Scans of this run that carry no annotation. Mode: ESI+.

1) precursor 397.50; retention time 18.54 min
"m/z (Th)","Relative"
"55.054","16"
"57.070","40"
"59.061","72"
"67.054","14"
"69.070","14"
"71.085","27"
"79.059","11"
"81.077","14"
"83.093","6"
"85.108","18"
"89.066","100"
"91.059","13"
"93.074","7"
"95.090","11"
"96.085","6"
"99.120","6"
"107.050","15"
"107.071","6"
"109.101","8"
"114.091","12"
"121.065","8"
"133.086","88"
"134.089","6"
"136.990","8"
"149.060","9"
"151.096","18"
"165.091","11"
"177.112","32"
"195.123","37"
"227.127","9"
"239.149","53"
"240.152","6"
"271.154","21"
"283.175","62"
"284.178","8"
"315.180","9"

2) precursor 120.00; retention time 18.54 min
"m/z (Th)","Relative"
"50.015","12"
"51.023","10"
"53.002","12"
"53.039","16"
"55.054","40"
"56.050","9"
"58.029","22"
"58.065","29"
"59.049","100"
"59.073","22"
"60.045","13"
"62.929","10"
"64.927","6"
"65.039","33"
"67.054","27"
"69.034","11"
"69.070","22"
"70.065","7"
"71.049","6"
"78.999","6"
"79.059","25"
"81.077","14"
"91.059","27"
"93.074","8"
"95.053","17"
"95.090","6"
"96.049","6"
"97.068","6"
"98.987","20"
"100.079","49"
"103.057","6"
"105.046","13"
"105.071","9"
"107.050","8"
"112.099","6"
"118.086","17"

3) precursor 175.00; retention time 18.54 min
"m/z (Th)","Relative"
"51.023","33"
"53.039","34"
"55.054","72"
"57.070","23"
"62.929","44"
"63.023","48"
"64.927","20"
"65.039","88"
"67.054","35"
"69.070","26"
"72.044","32"
"79.059","41"
"81.077","39"
"83.093","85"
"89.066","22"
"91.059","51"
"93.074","34"
"95.053","41"
"95.090","33"
"100.115","37"
"105.046","24"
"105.071","27"
"107.087","29"
"109.065","19"
"109.101","18"
"115.054","21"
"119.085","23"
"121.028","54"
"121.039","32"
"123.080","25"
"133.028","25"
"135.044","40"
"138.993","70"
"140.991","33"
"149.023","100"
"163.039","68"

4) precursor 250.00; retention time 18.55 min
"m/z (Th)","Relative"
"53.039","10"
"55.018","9"
"55.054","21"
"57.070","58"
"59.061","10"
"65.039","17"
"67.054","16"
"69.070","21"
"69.992","47"
"70.029","19"
"71.085","30"
"74.060","21"
"79.059","13"
"81.077","20"
"83.093","19"
"85.108","14"
"88.082","100"
"89.066","19"
"91.059","23"
"93.074","11"
"95.053","10"
"95.090","21"
"97.104","12"
"102.094","59"
"107.087","10"
"109.101","17"
"113.034","67"
"115.054","12"
"116.107","19"
"121.065","9"
"121.101","10"
"130.123","9"
"149.023","30"
"182.056","33"
"200.066","41"
"244.092","63"

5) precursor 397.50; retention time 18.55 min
"m/z (Th)","Relative"
"55.054","18"
"57.070","47"
"59.061","81"
"67.054","14"
"69.070","16"
"71.085","27"
"79.059","12"
"81.077","14"
"83.093","7"
"85.108","18"
"87.050","6"
"89.066","100"
"91.059","17"
"93.074","8"
"95.090","12"
"96.085","7"
"99.120","8"
"107.050","18"
"107.071","6"
"109.101","9"
"114.091","13"
"121.065","10"
"133.086","91"
"134.089","6"
"149.060","8"
"151.096","17"
"165.091","14"
"177.112","32"
"195.122","39"
"227.127","12"
"239.149","53"
"240.152","6"
"271.154","28"
"283.175","60"
"284.178","8"
"315.180","10"

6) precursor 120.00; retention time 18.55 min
"m/z (Th)","Relative"
"50.015","12"
"51.023","12"
"53.002","13"
"53.039","17"
"55.018","8"
"55.054","40"
"56.050","10"
"58.029","25"
"58.065","34"
"59.049","100"
"59.073","23"
"60.045","16"
"62.929","12"
"65.039","33"
"67.054","32"
"69.034","11"
"69.070","21"
"70.065","7"
"71.049","6"
"78.999","7"
"79.059","25"
"81.077","16"
"91.059","33"
"93.074","9"
"95.053","22"
"96.049","6"
"97.068","6"
"98.987","23"
"100.079","51"
"103.056","7"
"105.046","14"
"105.071","11"
"107.050","9"
"112.099","6"
"114.091","7"
"118.086","20"

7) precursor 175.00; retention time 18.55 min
"m/z (Th)","Relative"
"51.023","33"
"53.039","34"
"55.054","69"
"57.070","25"
"62.929","70"
"63.023","49"
"64.927","32"
"65.039","89"
"67.054","35"
"69.070","25"
"72.044","33"
"79.059","38"
"81.077","43"
"83.093","89"
"89.066","22"
"91.059","53"
"93.074","34"
"95.053","47"
"95.090","29"
"100.115","41"
"105.046","28"
"105.071","32"
"107.087","28"
"109.065","22"
"111.044","20"
"115.054","24"
"119.085","22"
"121.028","56"
"121.039","34"
"123.080","27"
"133.028","26"
"135.044","41"
"138.993","60"
"140.991","27"
"149.023","100"
"163.039","70"

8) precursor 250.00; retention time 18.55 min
"m/z (Th)","Relative"
"53.039","9"
"55.018","10"
"55.054","26"
"57.070","62"
"65.039","18"
"67.054","17"
"69.070","21"
"69.992","48"
"70.029","19"
"71.085","31"
"74.060","23"
"79.059","13"
"81.077","20"
"83.093","20"
"85.108","13"
"88.082","100"
"89.066","18"
"91.059","22"
"93.074","12"
"95.053","10"
"95.090","22"
"97.104","11"
"102.094","62"
"107.087","9"
"109.101","17"
"113.034","62"
"115.054","11"
"116.107","21"
"121.065","11"
"121.101","9"
"123.117","8"
"128.062","9"
"149.023","31"
"182.056","31"
"200.066","38"
"244.092","58"

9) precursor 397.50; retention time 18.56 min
"m/z (Th)","Relative"
"55.054","18"
"57.070","49"
"59.061","77"
"67.054","13"
"69.070","17"
"71.085","28"
"79.059","13"
"81.077","15"
"83.093","7"
"85.108","21"
"87.050","7"
"89.066","100"
"91.059","19"
"93.074","9"
"95.090","13"
"96.085","8"
"99.120","8"
"105.071","7"
"107.050","20"
"109.101","9"
"111.117","6"
"114.091","14"
"121.065","13"
"133.086","92"
"149.060","10"
"151.096","17"
"165.091","19"
"177.112","31"
"195.123","36"
"227.127","18"
"239.149","51"
"271.154","41"
"272.157","7"
"283.175","60"
"284.178","7"
"315.180","12"

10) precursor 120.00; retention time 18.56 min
"m/z (Th)","Relative"
"50.015","13"
"51.023","11"
"53.002","15"
"53.039","19"
"55.018","7"
"55.054","37"
"56.050","9"
"58.029","23"
"58.065","33"
"59.049","100"
"59.073","26"
"60.045","16"
"62.929","13"
"64.927","6"
"65.039","32"
"67.054","28"
"69.033","12"
"69.070","21"
"70.065","7"
"71.049","6"
"78.999","7"
"79.059","22"
"81.077","15"
"91.059","29"
"93.074","9"
"95.053","21"
"95.090","6"
"98.987","21"
"100.079","47"
"103.056","7"
"105.046","13"
"105.071","10"
"107.050","7"
"110.060","6"
"112.099","6"
"118.086","18"

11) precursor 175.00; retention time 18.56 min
"m/z (Th)","Relative"
"51.023","31"
"53.039","35"
"55.054","69"
"57.070","23"
"62.929","47"
"63.023","51"
"64.927","21"
"65.039","95"
"67.054","34"
"69.070","23"
"72.044","33"
"79.059","39"
"81.077","42"
"83.093","84"
"89.066","19"
"91.059","54"
"93.074","36"
"95.053","47"
"95.090","34"
"100.115","37"
"105.046","26"
"105.071","27"
"107.087","30"
"109.065","23"
"109.101","20"
"115.054","24"
"119.085","23"
"121.028","55"
"121.039","31"
"123.080","25"
"133.028","28"
"135.044","41"
"138.993","54"
"140.991","24"
"149.023","100"
"163.039","70"

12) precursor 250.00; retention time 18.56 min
"m/z (Th)","Relative"
"53.039","9"
"55.018","11"
"55.054","24"
"57.070","60"
"65.039","16"
"67.054","16"
"69.070","20"
"69.992","46"
"70.029","18"
"71.085","33"
"74.060","23"
"79.059","14"
"81.077","18"
"83.093","20"
"85.108","13"
"88.082","100"
"89.066","15"
"91.059","22"
"93.074","11"
"95.053","10"
"95.090","20"
"97.104","11"
"100.079","9"
"102.094","61"
"109.101","17"
"113.034","60"
"115.054","9"
"116.107","21"
"121.065","11"
"121.101","10"
"128.062","10"
"130.123","9"
"149.023","27"
"182.056","30"
"200.066","36"
"244.092","55"

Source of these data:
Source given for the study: Air samples (PM2.5)
MS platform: Q Exactive HF-X
Study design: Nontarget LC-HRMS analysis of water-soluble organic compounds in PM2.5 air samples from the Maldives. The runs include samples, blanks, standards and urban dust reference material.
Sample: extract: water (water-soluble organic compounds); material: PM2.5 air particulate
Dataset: MCOH LC-Orbitrap HRMS ESI+ WSOC Dataset
